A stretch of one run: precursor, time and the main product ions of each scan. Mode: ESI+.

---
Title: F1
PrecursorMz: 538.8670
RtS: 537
mzs: [144.0774, 166.0922, 177.1131, 215.1276, 216.1283, 283.2638, 289.1603, 333.1867, 377.2204, 463.2532]
intensities: [16, 9, 18, 78, 8, 100, 12, 16, 8, 10]

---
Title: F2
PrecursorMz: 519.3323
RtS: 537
mzs: [133.0863, 144.0742, 166.0862, 177.1124, 331.1772, 333.1840, 375.2059, 377.2194, 429.2745, 516.3090, 516.8311, 517.3700, 519.3316]
intensities: [2, 4, 4, 3, 2, 3, 2, 3, 2, 4, 3, 25, 100]

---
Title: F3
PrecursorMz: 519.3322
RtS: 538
mzs: [133.0841, 144.0793, 162.9888, 177.1127, 221.1385, 289.1588, 333.1891, 377.2179, 419.2208, 429.2714, 463.2534, 516.3228, 516.8228, 517.3704, 519.3314]
intensities: [5, 5, 2, 6, 2, 2, 3, 3, 3, 2, 2, 3, 3, 15, 100]

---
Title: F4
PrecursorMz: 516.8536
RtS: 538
mzs: [133.0872, 144.0756, 166.0910, 177.1119, 287.1452, 289.1591, 311.2935, 333.1848, 377.2129, 399.2794, 413.2850, 419.2223]
intensities: [100, 85, 24, 62, 33, 32, 62, 52, 58, 39, 26, 26]

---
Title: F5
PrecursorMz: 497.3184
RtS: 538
mzs: [133.0848, 144.0774, 177.1138, 221.1409, 333.1864, 377.2127, 427.2140, 428.2180, 481.2595, 494.8186, 495.3065, 497.3177]
intensities: [5, 2, 3, 2, 2, 2, 3, 2, 2, 2, 2, 100]

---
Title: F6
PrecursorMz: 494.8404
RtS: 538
mzs: [133.0859, 142.9428, 144.0770, 166.0893, 177.1090, 221.1394, 289.1630, 333.1879, 375.1941, 377.2168, 413.2929, 427.2087, 429.2761, 479.2527, 481.2661]
intensities: [100, 31, 57, 71, 79, 64, 39, 85, 34, 49, 32, 67, 38, 32, 49]

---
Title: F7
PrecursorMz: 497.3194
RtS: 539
mzs: [133.0873, 144.0762, 175.0929, 177.1114, 188.0997, 289.1665, 333.1896, 377.2209, 427.2103, 481.2683, 482.2699, 494.3099, 494.8028, 495.8188, 497.3187]
intensities: [4, 3, 1, 2, 2, 2, 4, 2, 2, 3, 2, 3, 3, 2, 100]

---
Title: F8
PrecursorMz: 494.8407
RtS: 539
mzs: [102.0673, 133.0855, 144.0763, 177.1120, 221.1384, 233.0708, 289.1610, 333.1837, 375.1919, 377.2115, 399.2729, 419.2266, 428.2193, 430.2688, 481.2695]
intensities: [28, 100, 88, 63, 43, 46, 47, 99, 34, 48, 39, 33, 35, 31, 31]

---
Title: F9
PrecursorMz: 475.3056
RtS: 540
mzs: [133.0861, 144.0775, 166.0905, 177.1129, 311.3023, 331.1865, 333.1882, 472.2992, 472.8033, 473.3392, 473.7982, 475.3060]
intensities: [3, 6, 3, 4, 3, 3, 3, 4, 3, 20, 3, 100]

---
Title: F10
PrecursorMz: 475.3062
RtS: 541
mzs: [133.0859, 144.0778, 177.1104, 221.1366, 289.1664, 333.1915, 375.2180, 377.2137, 421.2371, 472.2985, 472.8076, 473.2951, 473.3439, 475.3050]
intensities: [3, 4, 5, 2, 3, 3, 3, 2, 2, 2, 3, 2, 7, 100]

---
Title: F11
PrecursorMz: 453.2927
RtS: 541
mzs: [333.1846, 377.2061, 453.2916]
intensities: [6, 5, 100]

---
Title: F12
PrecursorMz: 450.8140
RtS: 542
mzs: [133.0861, 144.0778, 177.1114, 233.0732, 289.1563, 331.1903, 333.1896, 377.2102, 437.2420]
intensities: [54, 93, 82, 69, 42, 45, 100, 42, 54]

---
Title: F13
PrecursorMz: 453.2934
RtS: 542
mzs: [144.0786, 177.1099, 337.3133, 377.2140, 428.2613, 450.2797, 450.7847, 451.7791, 453.2924]
intensities: [10, 4, 4, 6, 3, 5, 6, 3, 100]

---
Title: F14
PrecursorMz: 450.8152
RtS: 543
mzs: [133.0869, 144.0748, 177.1111, 233.0686, 333.1812]
intensities: [77, 64, 100, 52, 51]

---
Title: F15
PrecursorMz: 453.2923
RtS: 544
mzs: [97.1003, 133.0887, 337.3091, 338.3207, 453.2920]
intensities: [5, 5, 100, 7, 47]

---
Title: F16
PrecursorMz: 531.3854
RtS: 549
mzs: [471.2355, 531.3870]
intensities: [4, 100]

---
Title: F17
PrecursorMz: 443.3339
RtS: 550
mzs: [283.2623, 443.3339]
intensities: [29, 100]

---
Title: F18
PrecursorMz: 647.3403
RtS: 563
mzs: [239.0872, 527.3927, 528.3959, 567.3878, 647.3409]
intensities: [1, 4, 1, 1, 100]

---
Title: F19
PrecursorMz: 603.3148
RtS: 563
mzs: [265.1053, 483.3626, 484.3703, 523.3633, 603.3144]
intensities: [2, 10, 4, 3, 100]

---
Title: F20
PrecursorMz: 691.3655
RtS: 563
mzs: [571.4136, 691.3667]
intensities: [3, 100]

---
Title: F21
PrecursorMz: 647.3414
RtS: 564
mzs: [133.0889, 309.1283, 527.3892, 528.3923, 567.3860, 645.4298, 647.3415]
intensities: [1, 1, 5, 2, 1, 1, 100]

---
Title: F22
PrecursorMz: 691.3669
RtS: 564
mzs: [571.4156, 691.3668]
intensities: [2, 100]

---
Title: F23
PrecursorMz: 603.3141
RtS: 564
mzs: [142.9379, 215.1257, 483.3629, 484.3655, 523.3505, 603.3149]
intensities: [3, 3, 14, 5, 4, 100]

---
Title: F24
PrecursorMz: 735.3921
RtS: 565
mzs: [615.4427, 635.4759, 735.3912]
intensities: [5, 3, 100]

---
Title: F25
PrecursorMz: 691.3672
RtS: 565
mzs: [571.4241, 572.4218, 611.4018, 691.3671]
intensities: [6, 3, 3, 100]

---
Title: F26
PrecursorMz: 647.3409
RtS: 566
mzs: [133.0856, 527.3926, 528.3989, 647.3424]
intensities: [5, 8, 4, 100]

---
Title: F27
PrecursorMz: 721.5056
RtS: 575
mzs: [687.4410, 721.5045]
intensities: [3, 100]

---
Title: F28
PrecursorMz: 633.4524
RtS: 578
mzs: [633.3799, 633.4536]
intensities: [3, 100]

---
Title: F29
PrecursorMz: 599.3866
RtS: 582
mzs: [133.0857, 166.0850, 177.1122, 221.1377, 311.2908, 377.2202, 599.3849]
intensities: [5, 5, 7, 6, 6, 5, 100]

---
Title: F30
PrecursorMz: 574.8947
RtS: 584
mzs: [133.0866, 144.0729, 177.1147, 312.2982, 333.1902, 572.3690, 573.3939]
intensities: [85, 46, 50, 40, 45, 43, 100]

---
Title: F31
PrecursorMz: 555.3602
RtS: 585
mzs: [133.0856, 177.1114, 199.1338, 552.8387, 555.3608]
intensities: [5, 8, 5, 4, 100]

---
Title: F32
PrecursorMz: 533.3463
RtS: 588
mzs: [133.0854, 144.0759, 177.1101, 333.1899, 525.2857, 533.3454]
intensities: [3, 6, 4, 3, 3, 100]

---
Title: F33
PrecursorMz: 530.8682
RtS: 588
mzs: [133.0854, 144.0762, 166.0902, 177.1110, 528.3790, 529.2808]
intensities: [62, 81, 57, 84, 44, 100]

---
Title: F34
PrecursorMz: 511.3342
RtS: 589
mzs: [133.0842, 144.0768, 177.1131, 188.1038, 333.1837, 377.2060, 511.3338]
intensities: [4, 6, 4, 4, 7, 5, 100]

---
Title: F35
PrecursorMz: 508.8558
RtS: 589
mzs: [133.0863, 134.0897, 144.0777, 166.0900, 177.1110, 289.1611, 377.2142, 427.3440, 485.3436]
intensities: [91, 39, 39, 49, 61, 46, 60, 100, 35]

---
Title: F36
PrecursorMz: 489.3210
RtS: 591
mzs: [144.0765, 333.1852, 421.2361, 489.3211]
intensities: [9, 7, 8, 100]

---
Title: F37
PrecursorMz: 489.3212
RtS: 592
mzs: [133.0868, 144.0767, 166.0903, 375.1936, 377.2118, 481.2596, 489.3187]
intensities: [5, 9, 5, 6, 5, 5, 100]

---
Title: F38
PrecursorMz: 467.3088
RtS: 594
mzs: [467.3088, 467.8083]
intensities: [100, 35]

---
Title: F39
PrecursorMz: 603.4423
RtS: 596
mzs: [603.4424]
intensities: [100]

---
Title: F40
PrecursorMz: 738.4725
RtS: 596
mzs: [133.0856, 144.0791, 166.0896, 177.1139, 188.1031, 210.1136, 333.1997, 377.2176, 735.5149, 736.5074, 738.4691]
intensities: [5, 12, 5, 4, 5, 5, 5, 5, 9, 8, 100]

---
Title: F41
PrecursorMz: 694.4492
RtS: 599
mzs: [133.0864, 144.0779, 177.1124, 188.1001, 311.2797, 457.3219, 691.4924, 692.4979, 694.4482]
intensities: [6, 3, 4, 3, 2, 3, 23, 10, 100]

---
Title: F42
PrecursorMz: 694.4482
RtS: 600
mzs: [117.0916, 144.0768, 166.0900, 177.1115, 289.1615, 333.1820, 691.4948, 692.4978, 694.4464]
intensities: [4, 6, 5, 4, 3, 6, 33, 23, 100]

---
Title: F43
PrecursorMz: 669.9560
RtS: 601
mzs: [133.0847, 144.0762, 177.1122, 188.1054, 210.1169, 311.2951, 331.1726, 333.1909, 377.2150, 421.2412, 441.3079, 613.3325]
intensities: [68, 70, 100, 52, 36, 42, 31, 59, 55, 38, 36, 29]

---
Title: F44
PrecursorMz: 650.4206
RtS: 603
mzs: [133.0854, 144.0778, 177.1113, 188.1026, 210.1166, 254.1436, 287.1471, 333.1854, 647.4682, 647.5461, 648.4714, 648.5732, 650.4196]
intensities: [4, 5, 3, 3, 2, 1, 2, 3, 30, 3, 22, 2, 100]

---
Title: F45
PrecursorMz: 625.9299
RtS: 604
mzs: [133.0862, 144.0760, 166.0893, 177.1127, 210.1123, 221.1432, 311.3000, 333.1874, 377.2118, 485.3433, 569.3181, 613.3402]
intensities: [100, 90, 60, 60, 32, 30, 33, 37, 97, 34, 35, 37]

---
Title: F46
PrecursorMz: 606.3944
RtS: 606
mzs: [133.0856, 144.0765, 166.0900, 177.1121, 221.1355, 333.1862, 377.2123, 421.2323, 603.4440, 604.4468, 606.3947]
intensities: [3, 3, 3, 3, 3, 2, 2, 2, 51, 59, 100]

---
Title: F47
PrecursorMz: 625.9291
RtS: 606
mzs: [133.0863, 144.0771, 166.0929, 177.1152, 188.1003, 221.1367, 283.2631, 284.2670]
intensities: [89, 38, 40, 33, 31, 53, 100, 30]

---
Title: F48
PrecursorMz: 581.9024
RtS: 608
mzs: [133.0872, 144.0775, 166.0894, 177.1118, 188.1041, 199.0996, 221.1368, 283.2637, 311.2920, 333.1893, 377.2147, 421.2425, 471.3343, 507.2854]
intensities: [79, 40, 82, 100, 33, 25, 38, 46, 63, 39, 35, 48, 23, 46]

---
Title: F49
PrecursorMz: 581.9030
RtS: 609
mzs: [102.0715, 133.0844, 134.0894, 144.0764, 166.0876, 177.1100, 188.1035, 221.1382, 283.2602, 311.2928, 333.1881, 377.2127, 399.2777, 421.2391, 569.3052]
intensities: [20, 100, 20, 32, 22, 54, 32, 38, 24, 30, 25, 26, 19, 21, 18]

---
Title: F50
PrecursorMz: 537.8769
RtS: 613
mzs: [133.0873, 144.0773, 166.0910, 177.1132, 221.1405, 333.1844, 377.2128, 457.3128, 525.2983]
intensities: [100, 35, 30, 72, 30, 24, 32, 21, 28]

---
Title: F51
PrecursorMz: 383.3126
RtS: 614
mzs: [214.2508, 338.3804, 368.3947, 383.3122]
intensities: [5, 5, 7, 100]

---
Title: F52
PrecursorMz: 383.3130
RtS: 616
mzs: [214.2534, 338.3764, 368.3855, 383.3129]
intensities: [4, 5, 8, 100]

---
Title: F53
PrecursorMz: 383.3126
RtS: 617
mzs: [212.2354, 214.2505, 368.3860, 383.3123]
intensities: [3, 3, 5, 100]

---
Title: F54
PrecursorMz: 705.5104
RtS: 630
mzs: [705.5103]
intensities: [100]

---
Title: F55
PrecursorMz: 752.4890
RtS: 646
mzs: [133.0881, 144.0766, 166.0932, 177.1110, 188.1039, 210.1146, 232.1300, 254.1443, 752.4913]
intensities: [3, 4, 5, 3, 7, 3, 3, 3, 100]

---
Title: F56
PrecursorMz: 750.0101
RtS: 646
mzs: [117.0928, 133.0878, 144.0777, 166.0885, 177.1136, 188.1037, 210.1160, 221.1382, 375.2038, 421.2394]
intensities: [31, 100, 33, 43, 60, 31, 31, 41, 39, 37]

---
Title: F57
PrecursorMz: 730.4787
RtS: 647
mzs: [133.0869, 144.0776, 166.0910, 177.1145, 210.1177, 221.1360, 421.2478, 730.4755]
intensities: [5, 6, 11, 6, 3, 3, 4, 100]

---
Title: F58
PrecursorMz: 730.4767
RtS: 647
mzs: [133.0847, 144.0771, 166.0919, 177.1134, 188.1022, 377.2194, 421.2394, 471.3300, 499.3551, 728.4974, 730.4743]
intensities: [6, 5, 4, 6, 5, 4, 5, 3, 4, 3, 100]

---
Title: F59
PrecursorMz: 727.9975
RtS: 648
mzs: [133.0857, 144.0771, 166.0901, 177.1129, 188.1030, 210.1171, 333.1864, 377.2149, 421.2347]
intensities: [60, 100, 26, 41, 23, 19, 20, 26, 22]

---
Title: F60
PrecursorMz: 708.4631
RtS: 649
mzs: [133.0873, 144.0776, 166.0921, 177.1126, 188.1028, 221.1370, 708.4614]
intensities: [5, 2, 5, 2, 4, 2, 100]

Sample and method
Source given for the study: Homo sapiens
MS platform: maXis
Material: child mattress dust
Health: no asthma
Dataset: Mattress Dust
Keywords: asthma
Accession: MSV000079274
